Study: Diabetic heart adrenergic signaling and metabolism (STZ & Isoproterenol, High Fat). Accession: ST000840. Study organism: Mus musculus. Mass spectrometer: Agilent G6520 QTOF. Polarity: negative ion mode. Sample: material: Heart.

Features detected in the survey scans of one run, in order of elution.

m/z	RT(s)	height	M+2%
486.252	765	9.1e2	-
491.269	765	8.8e2	-
637.216	765	7.6e2	-
132.870	766	1.4e3	-
418.237	766	6.9e2	-
233.047	767	1.1e3	-
404.232	767	7.4e2	-
208.073	767	7.1e2	-
473.279	768	1.2e3	-
513.291	769	1.1e3	-
637.211	769	7.5e2	-
661.371	769	7.5e2	-
275.101	770	8.9e2	-
146.032	770	7.3e2	-
515.284	771	1.4e3	-
402.139	771	9.4e2	-
198.956	771	9.4e2	-
263.011	771	8.9e2	-
288.069	771	8.4e2	-
275.221	771	7.6e2	-
415.176	771	6.8e2	-
192.068	772	8.8e2	-
336.897	772	8.3e2	-
521.107	772	7.8e2	-
408.284	772	7.8e2	-
208.069	772	7.7e2	-
304.062	772	7.5e2	-
444.140	772	7.2e2	-
361.194	773	9.0e2	-
459.301	773	8.7e2	-
477.282	773	7.5e2	-
504.285	773	7.2e2	-
347.211	773	6.8e2	-
250.983	774	1.4e3	-
488.281	774	1.3e3	-
195.042	774	1.0e3	-
519.274	776	9.2e2	-
176.983	776	9.0e2	-
255.823	777	1.1e3	-
304.064	777	7.7e2	-
372.133	777	6.8e2	-
272.885	778	1.4e3	-
517.277	778	1.2e3	-
462.274	779	9.0e2	-
257.923	779	8.3e2	-
346.097	780	7.1e2	-
517.285	781	9.9e2	-
195.904	781	9.7e2	-
336.901	781	9.2e2	-
326.030	782	1.1e3	-
361.188	782	8.5e2	-
156.947	782	7.8e2	-
292.891	783	1.5e3	-
434.294	783	1.2e3	-
176.898	783	1.2e3	-
317.096	783	1.1e3	-
289.074	783	9.3e2	-
663.349	783	7.5e2	-
259.978	784	8.4e2	-
221.840	784	6.8e2	-
488.279	785	1.5e3	-
474.257	785	8.2e2	-
460.235	785	7.7e2	-
582.366	785	6.8e2	-
432.266	786	1.1e3	-
389.126	786	9.1e2	-
521.113	786	7.3e2	-
250.983	787	1.4e3	-
263.011	788	7.6e2	-
272.884	789	1.1e3	-
168.838	789	1.1e3	-
198.957	789	9.4e2	-
310.901	789	8.9e2	-
727.362	790	7.8e2	-
531.289	790	7.6e2	-
172.832	791	1.2e3	-
209.935	792	9.8e2	-
502.261	792	8.3e2	-
360.148	792	7.8e2	-
195.034	793	1.0e3	-
291.100	793	7.3e2	-
435.281	794	1.2e3	-
505.276	794	1.0e3	-
248.973	794	9.6e2	-
176.984	794	9.4e2	-
591.327	794	7.1e2	-
450.302	794	7.0e2	-
408.279	795	1.1e3	-
617.348	795	1.1e3	-
177.040	795	9.1e2	-
195.908	795	9.0e2	-
663.352	795	7.2e2	-
116.963	796	1.5e3	-
635.214	796	9.8e2	-
257.924	796	9.1e2	-
418.243	796	8.9e2	-
607.382	796	7.3e2	-
635.357	797	1.4e3	-
288.068	797	1.1e3	-
331.103	797	1.0e3	-
196.996	797	9.3e2	-
475.291	797	8.4e2	-
289.909	797	8.1e2	-
519.272	797	7.6e2	-
531.295	797	7.4e2	-
415.179	798	9.2e2	-
458.227	798	9.0e2	-
531.287	798	8.4e2	-
499.276	798	7.2e2	-
299.823	799	9.4e2	-
504.292	800	1.1e3	-
448.270	800	7.7e2	-
341.031	800	7.6e2	-
408.285	800	7.4e2	-
406.244	800	6.9e2	-
637.343	801	7.7e2	-
211.080	802	1.2e3	-
257.820	802	1.2e3	-
275.106	802	1.1e3	-
312.906	802	1.1e3	-
472.254	802	1.0e3	-
289.062	802	9.8e2	-
221.844	802	8.5e2	-
253.017	803	1.1e3	-
270.900	803	7.9e2	-
259.984	803	6.8e2	-
192.071	804	8.7e2	-
403.009	804	7.3e2	-
521.113	804	7.3e2	-
459.304	805	9.7e2	-
637.353	805	9.2e2	-
176.895	806	1.0e3	-
155.947	806	9.6e2	-
263.012	806	9.5e2	-
431.184	806	7.3e2	-
275.104	806	7.3e2	-
261.057	806	7.0e2	-
347.088	807	1.6e3	-
501.266	808	1.6e3	-
159.846	808	1.3e3	-
219.846	808	1.2e3	-
156.946	808	8.9e2	-
177.037	808	8.6e2	-
490.282	808	8.4e2	-
404.229	808	7.5e2	-
421.225	808	6.8e2	-
444.235	809	8.9e2	-
474.259	809	7.8e2	-
297.824	810	1.3e3	-
317.096	810	1.2e3	-
248.975	810	1.0e3	-
299.821	810	8.0e2	-
531.293	810	7.3e2	-
291.104	810	6.9e2	-
289.070	811	1.1e3	-
619.346	811	7.1e2	-
471.261	811	7.1e2	-
391.277	811	6.8e2	-
161.843	812	1.5e3	-
341.031	812	8.8e2	-
346.094	812	8.5e2	-
208.071	812	7.6e2	-
405.156	813	1.3e3	-
635.213	813	8.2e2	-
304.067	814	9.4e2	-
502.266	814	8.5e2	-
135.896	814	7.4e2	-
156.949	814	7.2e2	-
138.938	814	7.0e2	-
491.266	815	9.8e2	-
527.280	815	6.9e2	-
275.107	816	8.6e2	-
248.046	816	7.4e2	-
255.823	817	1.3e3	-
448.274	817	7.7e2	-
418.242	817	7.0e2	-
388.134	818	1.3e3	-
132.872	818	1.2e3	-
673.354	818	1.0e3	-
176.899	818	8.8e2	-
196.994	818	7.2e2	-
347.089	819	1.5e3	-
318.146	819	8.6e2	-
460.231	819	7.9e2	-
505.274	820	8.8e2	-
529.293	821	1.1e3	-
517.285	821	9.5e2	-
361.191	821	8.1e2	-
474.253	821	8.0e2	-
336.899	822	1.3e3	-
459.299	822	8.7e2	-
450.308	822	7.4e2	-
132.870	823	1.1e3	-
199.805	823	8.4e2	-
304.173	823	7.8e2	-
516.297	823	7.7e2	-
475.298	824	1.0e3	-
289.908	824	8.9e2	-
486.258	824	7.3e2	-
445.241	824	6.8e2	-
